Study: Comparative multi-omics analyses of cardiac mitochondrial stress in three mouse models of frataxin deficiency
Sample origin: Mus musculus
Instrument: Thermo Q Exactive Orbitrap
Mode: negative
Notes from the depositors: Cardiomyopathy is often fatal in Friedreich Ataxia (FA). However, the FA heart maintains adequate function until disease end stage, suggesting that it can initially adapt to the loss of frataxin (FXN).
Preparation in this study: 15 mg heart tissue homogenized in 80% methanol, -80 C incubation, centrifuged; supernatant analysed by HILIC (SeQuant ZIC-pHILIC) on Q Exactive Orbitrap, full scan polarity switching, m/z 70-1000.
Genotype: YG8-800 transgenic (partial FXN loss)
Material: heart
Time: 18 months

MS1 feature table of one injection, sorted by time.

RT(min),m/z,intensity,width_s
2.52,134.036,2.9e4,351
2.52,125.900,2.5e4,14
2.54,173.118,2.5e5,8
2.54,273.171,6.1e4,9
2.54,203.129,4.0e4,23
2.54,167.020,3.4e4,15
2.56,385.162,2.8e5,10
2.56,108.974,2.5e4,240
2.56,164.072,2.5e4,48
2.59,225.124,2.5e4,10
2.59,213.015,2.5e4,22
2.61,155.108,9.0e4,12
2.61,195.066,6.0e4,9
2.61,333.007,3.0e4,9
2.63,124.004,1.9e5,67
2.63,191.108,9.2e4,10
2.63,298.042,6.1e4,8
2.63,221.082,3.9e4,9
2.63,315.196,2.5e4,23
2.65,246.992,2.3e5,8
2.65,122.061,5.3e4,9
2.65,221.045,2.8e4,6
2.67,201.113,2.5e5,9
2.67,183.004,8.1e4,9
2.67,187.007,4.6e4,8
2.69,108.046,8.8e4,17
2.69,259.109,5.6e4,10
2.69,109.001,5.5e4,22
2.69,177.092,4.6e4,21
2.69,319.130,2.9e4,9
2.71,136.077,2.5e4,8
2.73,179.011,1.2e5,6
2.73,98.967,5.0e4,60
2.73,153.092,4.8e4,10
2.73,217.108,2.5e4,8
2.73,125.900,2.4e4,19
2.76,242.007,2.6e5,9
2.76,202.054,1.8e5,8
2.76,395.007,3.7e4,6
2.76,150.003,2.6e4,50
2.76,142.997,2.6e4,26
2.78,149.988,7.9e4,39
2.78,109.001,5.4e4,12
2.78,119.030,2.4e4,54
2.80,355.089,1.8e5,12
2.80,141.092,8.0e4,13
2.80,225.113,3.9e4,10
2.82,195.030,1.2e5,6
2.82,329.176,9.2e4,9
2.82,247.093,3.4e4,5
2.84,239.048,1.4e5,6
2.84,277.156,6.0e4,9
2.84,167.108,5.7e4,8
2.84,163.076,5.5e4,8
2.84,243.081,3.2e4,5
2.84,253.145,2.9e4,5
2.84,198.041,2.3e4,6
2.86,358.187,1.6e5,6
2.86,187.097,1.5e5,8
2.86,329.233,1.5e5,8
2.86,185.118,1.1e5,9
2.86,170.082,5.5e4,8
2.86,241.045,4.6e4,5
2.86,125.097,4.3e4,5
2.86,197.118,3.6e4,12
2.86,260.060,3.4e4,6
2.86,118.041,3.2e4,10
2.89,159.102,2.6e5,12
2.89,252.080,2.3e5,7
2.89,245.139,1.7e5,7
2.89,243.171,1.6e5,5
2.89,241.073,1.6e5,9
2.89,328.249,1.3e5,7
2.89,230.997,9.2e4,7
2.89,168.005,9.2e4,7
2.89,183.103,8.1e4,7
2.89,211.098,8.0e4,13
2.89,254.077,7.5e4,7
2.89,169.087,6.7e4,12
2.89,189.113,6.5e4,10
2.89,199.098,5.8e4,8
2.89,331.191,5.7e4,7
2.89,199.134,5.6e4,8
2.89,229.144,4.6e4,7
2.89,213.113,4.4e4,7
2.89,201.149,3.9e4,5
2.89,227.092,3.6e4,12
2.89,227.129,3.4e4,9
2.89,197.082,3.4e4,14
2.89,229.108,3.0e4,9
2.89,203.002,2.4e4,8
2.91,188.039,2.8e5,5
2.91,175.097,2.1e5,7
2.91,122.072,2.1e5,9
2.91,401.156,8.9e4,5
2.91,127.076,7.9e4,7
2.91,199.061,6.9e4,11
2.91,185.028,6.9e4,8
2.91,186.113,6.4e4,5
2.91,109.000,5.2e4,41
2.91,321.210,4.7e4,5
2.91,305.173,4.3e4,8
2.91,514.284,4.2e4,8
2.91,196.025,4.0e4,7
2.91,215.092,3.0e4,11
2.91,238.128,2.6e4,25
2.93,207.012,1.7e5,11
2.93,228.160,8.8e4,8
2.93,154.063,4.8e4,9
2.93,187.134,4.0e4,12
2.93,231.124,3.1e4,8
2.95,211.134,7.2e4,13
2.95,149.010,4.3e4,47
2.95,266.977,2.4e4,7
2.97,194.906,7.2e4,20
2.97,289.024,6.8e4,15
2.97,264.980,5.3e4,11
2.97,262.929,3.0e4,160
2.97,125.900,2.7e4,20
3.00,181.009,1.8e5,277
3.00,270.942,3.9e4,20
3.02,229.156,4.0e4,13
3.02,332.059,3.5e4,15
3.02,154.037,3.1e4,49
3.04,356.103,1.2e5,24
3.04,296.082,4.3e4,15
3.06,114.936,9.2e4,7
3.06,112.978,3.5e4,20
3.06,211.010,2.7e4,12
3.06,224.013,2.4e4,9
3.08,112.981,1.3e5,9
3.08,112.979,6.9e4,13
3.08,193.083,2.7e4,14
3.13,112.981,2.5e5,11
3.13,150.992,1.1e5,15
3.13,109.008,5.6e4,343
3.15,112.953,1.1e5,16
3.15,152.978,9.6e4,16
3.15,234.981,4.4e4,14
3.17,194.988,2.9e5,16
3.17,170.944,1.5e5,14
3.17,172.098,5.3e4,54
3.17,101.002,2.7e4,14
3.17,154.974,2.5e4,8
3.19,172.941,6.0e4,12
3.19,257.969,3.7e4,12
3.19,256.032,3.1e4,41
3.19,308.966,2.6e4,8
3.19,150.002,2.5e4,103
3.22,101.981,6.9e4,20
3.22,103.976,5.9e4,13
3.22,287.002,3.3e4,14
3.22,135.895,2.6e4,64
3.24,112.954,8.1e4,13
3.26,112.982,2.3e5,14
3.26,149.989,7.3e4,49
3.28,112.999,2.2e5,10
3.28,165.055,4.7e4,44
3.28,109.034,2.6e4,94
3.37,113.018,3.2e4,5
3.39,122.025,1.9e5,57
3.39,216.037,2.9e4,18
3.39,211.061,2.4e4,16
3.41,150.992,1.3e5,247
3.41,181.062,6.0e4,21
3.41,151.009,2.4e4,33
3.43,121.041,3.1e5,18
3.43,120.901,1.7e5,13
3.43,222.937,6.1e4,180
3.43,222.897,5.5e4,14
3.43,93.001,2.9e4,18
3.45,209.990,7.4e4,21
3.48,155.017,3.1e5,18
3.48,160.897,2.8e5,13
3.48,162.894,2.5e5,14
3.48,164.891,8.3e4,13
3.48,224.894,5.5e4,13
3.48,130.059,2.5e4,56
3.50,122.898,2.3e4,12
3.52,94.925,5.3e4,79
3.54,92.928,8.3e4,79
3.56,304.078,4.3e4,20
3.59,277.059,1.5e5,27
3.59,279.057,5.2e4,29
3.63,241.083,1.5e5,25
3.63,151.008,2.5e4,33
3.63,174.023,2.4e4,19
3.65,301.104,9.6e4,28
3.65,300.181,6.8e4,59
3.70,183.926,1.6e5,9
3.70,220.887,1.6e5,7
3.70,222.884,9.6e4,7
3.70,236.861,2.4e4,5
3.72,185.924,5.2e4,9
3.72,156.907,3.2e4,9
3.74,149.988,7.8e4,44
3.74,109.000,5.7e4,46
3.74,180.033,4.1e4,16
3.81,122.072,6.6e4,111
3.83,211.072,3.0e4,18
